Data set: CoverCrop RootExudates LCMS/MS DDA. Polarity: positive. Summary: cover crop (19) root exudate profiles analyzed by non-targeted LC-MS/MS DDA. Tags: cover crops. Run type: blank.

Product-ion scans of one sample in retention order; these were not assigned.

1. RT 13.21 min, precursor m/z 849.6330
{"mass_to_charge": [849.629, 834.767, 764.070, 762.503, 750.574, 729.605, 599.548, 559.510, 536.339, 531.418, 385.344, 359.238, 285.014, 260.103, 252.160, 244.150, 185.111, 180.105], "int": [100, 8, 7, 7, 12, 9, 8, 6, 7, 7, 8, 6, 5, 16, 7, 7, 7, 6]}

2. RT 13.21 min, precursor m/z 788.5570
{"mass_to_charge": [788.549, 773.613, 771.342, 729.531, 724.591, 638.412, 633.417, 587.643, 554.378, 539.430, 501.498, 468.728, 452.809, 431.729, 430.462, 416.258, 378.266, 342.346], "int": [100, 8, 7, 9, 12, 10, 8, 9, 7, 13, 13, 8, 14, 7, 7, 7, 8, 7]}

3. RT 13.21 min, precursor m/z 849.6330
{"mass_to_charge": [849.627, 831.491, 822.512, 809.535, 803.581, 775.540, 765.456, 726.639, 706.484, 483.365, 448.360, 400.836, 300.086, 272.180, 267.086, 263.133, 173.114, 165.048], "int": [100, 9, 7, 17, 8, 8, 9, 9, 8, 7, 8, 11, 7, 9, 8, 8, 7, 7]}

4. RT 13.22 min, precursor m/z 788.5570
{"mass_to_charge": [788.555, 771.517, 671.484, 581.333, 568.972, 561.416, 550.448, 483.823, 460.254, 441.288, 353.183, 337.159, 333.037, 231.159, 208.164, 207.108, 205.194, 99.083], "int": [100, 2, 2, 2, 2, 2, 2, 5, 3, 2, 2, 2, 4, 3, 2, 3, 2, 3]}

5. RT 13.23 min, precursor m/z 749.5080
{"mass_to_charge": [731.540, 659.415, 611.430, 566.858, 561.434, 551.383, 528.082, 477.324, 465.253, 453.115, 388.236, 325.291, 291.206, 285.287, 164.104, 117.092, 109.110, 104.102], "int": [56, 46, 46, 46, 76, 52, 52, 72, 50, 60, 44, 98, 48, 42, 50, 48, 100, 52]}

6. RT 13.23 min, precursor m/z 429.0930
{"mass_to_charge": [389.332, 384.165, 342.020, 331.235, 311.290, 305.169, 303.299, 303.107, 265.157, 245.191, 237.191, 217.080, 191.083, 189.048, 100.117, 73.047], "int": [26, 85, 41, 42, 25, 23, 32, 23, 42, 25, 27, 25, 32, 23, 100, 25]}

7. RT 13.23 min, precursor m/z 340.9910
{"mass_to_charge": [301.098, 301.081, 301.067, 282.051, 219.096, 207.086, 160.156, 156.133, 123.044, 117.112, 111.119, 107.086, 102.100, 102.094, 95.085, 88.074, 83.087, 83.052], "int": [89, 100, 51, 38, 41, 30, 32, 30, 48, 28, 47, 37, 68, 84, 82, 72, 58, 48]}

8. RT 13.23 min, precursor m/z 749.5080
{"mass_to_charge": [749.513, 690.633, 688.545, 675.448, 670.563, 655.534, 643.501, 629.461, 567.828, 560.160, 547.357, 439.823, 377.337, 335.203, 263.154, 221.148, 123.079, 115.119], "int": [100, 2, 4, 3, 2, 3, 2, 3, 3, 2, 3, 3, 4, 2, 2, 2, 2, 3]}

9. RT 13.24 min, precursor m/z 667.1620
{"mass_to_charge": [604.534, 569.851, 539.274, 455.377, 430.112, 430.084, 429.109, 429.094, 355.082, 355.067, 341.022, 327.249, 324.990, 295.104, 267.004, 256.191, 221.083, 196.132], "int": [8, 8, 8, 13, 15, 14, 7, 15, 15, 7, 100, 8, 14, 6, 7, 12, 15, 7]}

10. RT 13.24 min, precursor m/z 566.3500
{"mass_to_charge": [547.435, 539.123, 488.268, 444.796, 441.303, 356.275, 305.237, 294.281, 280.264, 237.110, 228.061, 223.148, 162.136, 153.161, 149.025, 125.058, 109.103, 67.060], "int": [51, 24, 33, 27, 56, 28, 26, 28, 59, 27, 24, 26, 30, 42, 100, 24, 24, 100]}

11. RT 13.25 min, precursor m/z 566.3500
{"mass_to_charge": [526.340, 503.310, 482.382, 443.785, 443.770, 442.802, 407.277, 396.339, 372.243, 371.173, 282.284, 281.145, 268.264, 241.156, 235.246, 190.062, 147.061, 117.096], "int": [49, 34, 50, 34, 34, 60, 34, 39, 33, 56, 36, 36, 31, 34, 100, 31, 33, 74]}

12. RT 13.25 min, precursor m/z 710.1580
{"mass_to_charge": [710.167, 675.507, 670.576, 669.360, 665.515, 664.461, 592.111, 563.457, 562.385, 483.336, 473.254, 457.274, 452.287, 445.789, 415.213, 367.118, 275.219, 139.072], "int": [100, 3, 4, 3, 3, 5, 4, 4, 3, 3, 3, 3, 3, 5, 3, 3, 5, 3]}

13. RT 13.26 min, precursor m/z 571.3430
{"mass_to_charge": [543.201, 414.197, 348.159, 331.304, 331.294, 326.315, 325.312, 325.296, 248.073, 247.813, 247.059, 223.237, 221.109, 175.099, 133.083, 89.061, 81.068, 71.087], "int": [13, 14, 6, 6, 9, 6, 11, 11, 7, 6, 100, 7, 7, 5, 6, 7, 7, 7]}

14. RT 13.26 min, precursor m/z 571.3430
{"mass_to_charge": [543.473, 523.966, 513.417, 391.104, 347.143, 326.314, 325.318, 325.303, 303.113, 295.130, 261.068, 248.055, 247.079, 247.058, 209.132, 174.071, 133.081, 67.057], "int": [6, 15, 6, 6, 5, 18, 19, 13, 7, 5, 6, 12, 9, 100, 8, 7, 25, 6]}

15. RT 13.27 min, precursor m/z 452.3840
{"mass_to_charge": [211.157, 211.147, 210.148, 182.161, 182.152, 129.073, 128.071, 111.052, 111.044, 110.062, 100.114, 100.076, 83.088], "int": [6, 3, 100, 5, 19, 4, 36, 3, 15, 2, 5, 6, 2]}

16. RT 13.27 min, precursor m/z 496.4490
{"mass_to_charge": [478.466, 271.327, 270.314, 268.305, 210.148, 209.175, 208.170, 181.178, 180.175, 85.105], "int": [9, 3, 10, 3, 3, 16, 100, 3, 24, 2]}

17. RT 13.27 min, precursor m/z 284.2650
{"mass_to_charge": [267.115, 244.121, 228.245, 224.128, 172.165, 170.092, 155.019, 144.137, 141.080, 130.123, 128.111, 125.061, 109.100, 109.095, 102.092, 93.074, 91.056, 88.077], "int": [21, 20, 20, 20, 20, 18, 43, 21, 19, 42, 61, 21, 21, 18, 100, 34, 20, 84]}

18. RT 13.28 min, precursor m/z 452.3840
{"mass_to_charge": [211.156, 210.149, 182.162, 182.153, 128.071, 111.045, 100.077], "int": [4, 100, 4, 15, 37, 23, 7]}

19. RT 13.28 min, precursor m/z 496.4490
{"mass_to_charge": [479.469, 478.475, 478.458, 271.319, 270.320, 210.151, 209.179, 208.169, 190.160, 180.174, 163.155], "int": [4, 4, 8, 5, 15, 6, 9, 100, 2, 27, 3]}

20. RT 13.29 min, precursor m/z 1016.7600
{"mass_to_charge": [1016.745, 986.696, 800.506, 795.071, 791.620, 641.427, 271.244, 271.223, 228.207, 227.200], "int": [100, 1, 1, 1, 1, 1, 1, 1, 1, 16]}

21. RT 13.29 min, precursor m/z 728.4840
{"mass_to_charge": [718.693, 698.170, 687.870, 686.459, 569.982, 561.688, 556.397, 547.634, 537.291, 523.738, 459.185, 406.340, 371.266, 341.346, 218.963, 204.121, 177.110, 159.098], "int": [58, 44, 44, 100, 58, 79, 42, 44, 48, 40, 52, 42, 81, 56, 85, 42, 48, 67]}

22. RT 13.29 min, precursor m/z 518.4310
{"mass_to_charge": [483.425, 467.208, 457.356, 445.401, 436.978, 435.338, 361.093, 333.203, 282.053, 228.211, 227.200, 223.156, 213.052, 199.177, 189.905, 165.090, 100.116, 73.050], "int": [37, 33, 40, 32, 44, 40, 42, 100, 29, 33, 85, 28, 31, 45, 28, 32, 44, 32]}

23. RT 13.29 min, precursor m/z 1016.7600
{"mass_to_charge": [1016.746, 1000.727, 999.753, 404.300, 403.304, 359.278, 228.208, 228.198, 227.202], "int": [100, 1, 1, 1, 1, 2, 1, 1, 16]}

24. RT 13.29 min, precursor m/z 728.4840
{"mass_to_charge": [711.513, 710.642, 706.993, 687.442, 686.891, 666.481, 662.327, 652.425, 612.185, 589.370, 584.583, 557.467, 557.267, 531.427, 426.404, 307.229, 281.057, 187.145], "int": [68, 48, 58, 72, 100, 70, 40, 42, 40, 58, 56, 40, 42, 54, 40, 64, 46, 40]}

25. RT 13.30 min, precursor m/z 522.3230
{"mass_to_charge": [487.458, 480.341, 426.261, 243.109, 231.214, 225.056, 219.210, 218.125, 205.198, 189.043, 179.148, 179.096, 165.085, 137.141, 111.122, 109.100, 105.064, 97.101], "int": [55, 41, 41, 41, 45, 53, 47, 43, 43, 45, 73, 57, 49, 49, 45, 100, 41, 96]}

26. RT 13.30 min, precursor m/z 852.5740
{"mass_to_charge": [852.574, 847.860, 794.571, 687.486, 627.362, 574.383, 519.148, 430.093, 372.096, 371.105, 356.078, 356.063, 355.073, 281.077, 281.049, 227.203, 211.099, 186.115], "int": [100, 2, 7, 2, 3, 3, 2, 2, 4, 9, 2, 4, 10, 2, 3, 3, 4, 2]}

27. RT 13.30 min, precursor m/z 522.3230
{"mass_to_charge": [504.494, 441.307, 427.397, 406.381, 328.959, 328.099, 295.299, 229.157, 187.036, 137.137, 137.100, 125.135, 121.106, 110.093, 98.993, 97.105, 89.059, 81.070], "int": [34, 44, 100, 32, 40, 64, 36, 36, 39, 39, 34, 36, 47, 34, 42, 38, 40, 35]}

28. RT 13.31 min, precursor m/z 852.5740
{"mass_to_charge": [852.573, 775.148, 685.412, 486.383, 466.059, 446.132, 445.124, 429.083, 411.243, 381.209, 375.365, 372.106, 371.098, 355.086, 343.210, 281.058, 251.138, 224.076], "int": [100, 2, 2, 2, 3, 2, 3, 1, 3, 4, 2, 2, 5, 4, 2, 2, 2, 2]}

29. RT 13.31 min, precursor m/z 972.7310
{"mass_to_charge": [972.720, 955.697, 359.280, 271.227, 228.204, 227.201], "int": [100, 1, 1, 1, 2, 16]}

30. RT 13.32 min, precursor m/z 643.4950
{"mass_to_charge": [631.341, 627.341, 625.496, 604.403, 576.496, 534.561, 503.407, 497.420, 474.328, 467.285, 414.336, 395.074, 311.041, 260.196, 237.229, 198.149, 111.124, 111.043], "int": [47, 49, 49, 47, 49, 53, 39, 41, 57, 47, 41, 100, 41, 39, 39, 41, 41, 39]}
